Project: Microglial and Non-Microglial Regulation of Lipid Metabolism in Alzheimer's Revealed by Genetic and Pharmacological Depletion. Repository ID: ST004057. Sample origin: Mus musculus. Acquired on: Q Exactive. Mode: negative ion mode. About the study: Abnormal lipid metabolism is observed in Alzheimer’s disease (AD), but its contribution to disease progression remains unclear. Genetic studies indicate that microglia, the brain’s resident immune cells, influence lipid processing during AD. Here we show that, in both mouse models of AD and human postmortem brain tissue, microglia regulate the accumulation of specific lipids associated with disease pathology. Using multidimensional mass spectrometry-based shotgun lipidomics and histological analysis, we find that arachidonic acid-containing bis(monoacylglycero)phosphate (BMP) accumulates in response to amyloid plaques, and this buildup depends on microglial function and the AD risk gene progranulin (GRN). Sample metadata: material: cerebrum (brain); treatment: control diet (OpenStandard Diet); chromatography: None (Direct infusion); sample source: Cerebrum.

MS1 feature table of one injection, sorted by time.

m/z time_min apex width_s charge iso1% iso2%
745.555 1.64 1.2e4 7 - - -
783.929 1.64 1.2e4 4 - - -
686.855 1.64 1.2e4 10 - - -
796.985 1.64 1.1e4 5 - - -
723.475 1.65 1.4e4 5 2 105 -
625.291 1.66 2.2e4 11 - - -
750.933 1.66 1.9e4 10 - - -
865.561 1.66 1.6e4 13 - - -
797.437 1.66 1.6e4 11 - - -
846.636 1.66 1.4e4 11 - - -
595.231 1.66 1.4e4 7 - - -
919.835 1.66 1.4e4 3 - - -
984.823 1.66 1.3e4 24 - - -
863.431 1.66 1.1e4 6 - - -
704.958 1.67 2.0e4 19 - - -
749.478 1.67 1.4e4 8 - - -
836.615 1.67 1.3e4 4 - - -
570.963 1.67 1.3e4 3 - - -
584.962 1.67 1.2e4 5 - - -
650.400 1.69 1.0e4 5 - - -
818.951 1.71 1.0e4 4 - - -
780.528 1.73 1.7e4 4 - - -
734.952 1.73 1.4e4 4 - - -
784.950 1.73 1.3e4 6 - - -
574.955 1.73 1.2e4 8 - - -
652.966 1.73 9.0e3 4 - - -
620.959 1.74 1.1e4 5 - - -
718.463 1.75 3.3e4 5 - - -
809.429 1.75 1.7e4 21 - - -
720.937 1.75 1.2e4 7 - - -
748.483 1.76 3.7e4 4 - - -
761.513 1.76 3.5e4 3 - - -
591.949 1.76 3.2e4 8 - - -
791.937 1.76 2.4e4 9 - - -
784.483 1.76 1.8e4 5 - - -
699.493 1.76 1.7e4 3 - - -
895.333 1.76 1.5e4 7 - - -
797.529 1.76 1.5e4 12 - - -
813.543 1.76 1.4e4 5 - - -
959.921 1.76 1.3e4 3 - - -
900.923 1.76 1.3e4 4 - - -
643.552 1.76 1.3e4 19 - - -
942.420 1.76 1.2e4 10 - - -
622.357 1.76 1.2e4 12 - - -
738.957 1.76 1.2e4 5 - - -
659.446 1.76 1.2e4 12 - - -
836.617 1.76 1.2e4 5 - - -
695.411 1.76 1.2e4 6 - - -
551.953 1.77 1.9e4 16 - - -
773.992 1.77 1.9e4 9 - - -
694.953 1.77 1.8e4 9 - - -
789.524 1.77 1.7e4 37 - - -
725.451 1.77 1.7e4 18 - - -
766.311 1.77 1.7e4 10 - - -
552.271 1.77 1.5e4 16 - - -
893.534 1.77 1.5e4 7 - - -
821.563 1.77 1.4e4 28 - - -
986.913 1.77 1.4e4 9 - - -
747.977 1.77 1.4e4 5 - - -
867.928 1.77 1.3e4 5 - - -
663.423 1.77 1.3e4 5 - - -
950.920 1.77 1.3e4 4 - - -
803.560 1.77 1.3e4 5 - - -
796.985 1.77 1.2e4 3 - - -
794.565 1.77 1.1e4 6 - - -
886.938 1.78 1.4e4 20 - - -
787.988 1.78 1.1e4 6 - - -
866.543 1.81 1.6e4 8 - - -
720.953 1.81 1.4e4 9 - - -
792.526 1.81 2.3e4 9 - - -
780.528 1.81 2.2e4 4 - - -
580.278 1.81 2.2e4 12 - - -
893.442 1.81 1.8e4 5 - - -
833.927 1.81 1.8e4 6 - - -
812.577 1.81 1.6e4 4 - - -
842.587 1.81 1.5e4 6 - - -
971.764 1.81 1.4e4 5 - - -
574.378 1.81 1.3e4 3 - - -
594.960 1.81 1.3e4 11 - - -
600.944 1.81 1.3e4 12 - - -
823.529 1.81 1.3e4 16 - - -
801.544 1.81 1.2e4 10 - - -
594.238 1.81 1.1e4 5 - - -
773.530 1.82 3.7e4 8 - - -
626.443 1.82 2.2e4 12 - - -
565.437 1.82 2.1e4 5 - - -
863.430 1.82 1.6e4 7 - - -
754.572 1.82 1.5e4 18 - - -
598.494 1.82 1.5e4 7 - - -
647.429 1.82 1.4e4 5 - - -
847.641 1.82 1.4e4 5 - - -
861.546 1.82 1.4e4 11 - - -
799.485 1.82 1.3e4 4 - - -
660.551 1.82 1.3e4 10 - - -
784.950 1.82 1.2e4 4 - - -
695.359 1.82 1.2e4 5 - - -
743.539 1.83 1.6e4 14 - - -
850.926 1.83 1.6e4 34 - - -
559.377 1.83 1.4e4 7 - - -
887.607 1.83 1.2e4 7 - - -
836.576 1.83 1.1e4 6 - - -
844.605 1.84 1.2e4 7 - - -
748.523 1.85 3.8e4 6 - - -
892.615 1.85 1.5e4 4 - - -
597.426 1.85 1.1e4 13 - - -
797.529 1.85 1.1e4 4 - - -
708.943 1.86 1.7e4 7 - - -
806.527 1.86 1.5e4 5 - - -
595.231 1.86 1.3e4 5 - - -
650.401 1.86 1.2e4 10 - - -
661.544 1.87 1.2e4 5 - - -
729.560 1.87 9.7e3 6 - - -
971.764 1.88 1.3e4 3 - - -
620.959 1.90 1.3e4 3 - - -
834.946 1.93 4.0e4 2 - - -
552.973 1.93 3.2e4 4 - - -
652.966 1.93 2.9e4 3 - - -
634.959 1.93 2.7e4 9 - - -
684.955 1.93 2.6e4 11 - - -
702.962 1.93 2.6e4 4 - - -
784.950 1.93 2.4e4 13 - - -
918.944 1.93 2.1e4 4 - - -
986.913 1.93 2.0e4 15 - - -
658.938 1.93 1.5e4 4 - - -
783.929 1.93 9.5e3 8 - - -
893.427 1.93 9.4e3 5 - - -
736.948 1.94 1.7e4 16 - - -
734.938 1.94 1.5e4 3 - - -
699.494 1.94 1.4e4 13 - - -
566.951 1.94 1.1e4 3 - - -
857.466 1.94 1.1e4 4 - - -
601.950 1.95 1.4e4 12 - - -
622.357 1.95 1.1e4 6 - - -
710.444 1.97 1.8e4 4 - - -
659.445 1.97 1.3e4 13 - - -
595.231 1.97 1.2e4 4 - - -
663.423 1.97 1.1e4 4 - - -
971.764 1.97 1.0e4 5 - - -
609.452 1.97 9.6e3 5 - - -
754.572 1.98 1.4e4 10 - - -
723.475 1.98 1.4e4 5 - - -
842.545 1.98 1.4e4 8 - - -
984.822 1.98 1.1e4 5 - - -
812.540 1.99 2.4e4 9 - - -
876.620 1.99 1.8e4 9 - - -
780.528 1.99 1.5e4 17 - - -
577.439 1.99 1.5e4 6 - - -
784.483 1.99 1.4e4 5 - - -
895.333 1.99 1.4e4 6 - - -
844.604 1.99 1.3e4 11 - - -
982.842 1.99 1.2e4 6 - - -
712.986 1.99 1.1e4 6 - - -
574.378 1.99 9.5e3 5 - - -
892.615 2.00 1.4e4 9 - - -
861.546 2.00 1.4e4 5 - - -
869.563 2.00 1.3e4 7 - - -
746.486 2.00 1.3e4 9 - - -
823.529 2.00 1.1e4 4 - - -
820.947 2.01 1.6e4 13 - - -
720.953 2.04 1.4e4 19 - - -
659.535 2.05 1.7e4 10 - - -
620.959 2.05 1.3e4 9 - - -
605.246 2.05 1.2e4 15 - - -
828.510 2.05 1.2e4 12 - - -
767.562 2.05 1.2e4 9 - - -
818.951 2.05 1.2e4 5 - - -
594.238 2.05 1.1e4 8 - - -
784.503 2.05 1.1e4 4 - - -
560.958 2.05 1.1e4 5 - - -
779.576 2.05 9.9e3 3 - - -
788.941 2.06 1.3e4 3 - - -
588.953 2.06 1.3e4 7 - - -
688.947 2.06 8.9e3 5 - - -
580.279 2.07 2.5e4 28 - - -
907.924 2.07 1.7e4 5 - - -
893.442 2.07 1.6e4 5 - - -
721.500 2.07 1.6e4 18 - - -
598.494 2.07 1.4e4 13 - - -
933.920 2.07 1.4e4 3 - - -
812.578 2.07 1.4e4 10 - - -
977.784 2.07 1.1e4 6 - - -
695.359 2.07 1.1e4 4 - - -
661.544 2.07 1.1e4 5 - - -
777.560 2.08 1.7e4 36 - - -
796.511 2.08 1.6e4 24 - - -
725.257 2.08 1.6e4 18 - - -
734.953 2.08 1.5e4 8 - - -
570.963 2.08 1.3e4 15 - - -
615.193 2.08 1.2e4 10 - - -
836.616 2.08 1.2e4 12 - - -
772.985 2.08 1.7e4 35 - - -
584.962 2.09 1.6e4 13 - - -
724.429 2.11 3.1e4 3 - - -
791.935 2.11 2.4e4 4 - - -
710.444 2.11 2.1e4 8 - - -
797.530 2.11 1.6e4 12 - - -
812.535 2.12 2.3e4 12 - - -
600.944 2.12 1.7e4 10 - - -
651.946 2.12 1.1e4 7 - - -
842.587 2.12 1.1e4 5 - - -
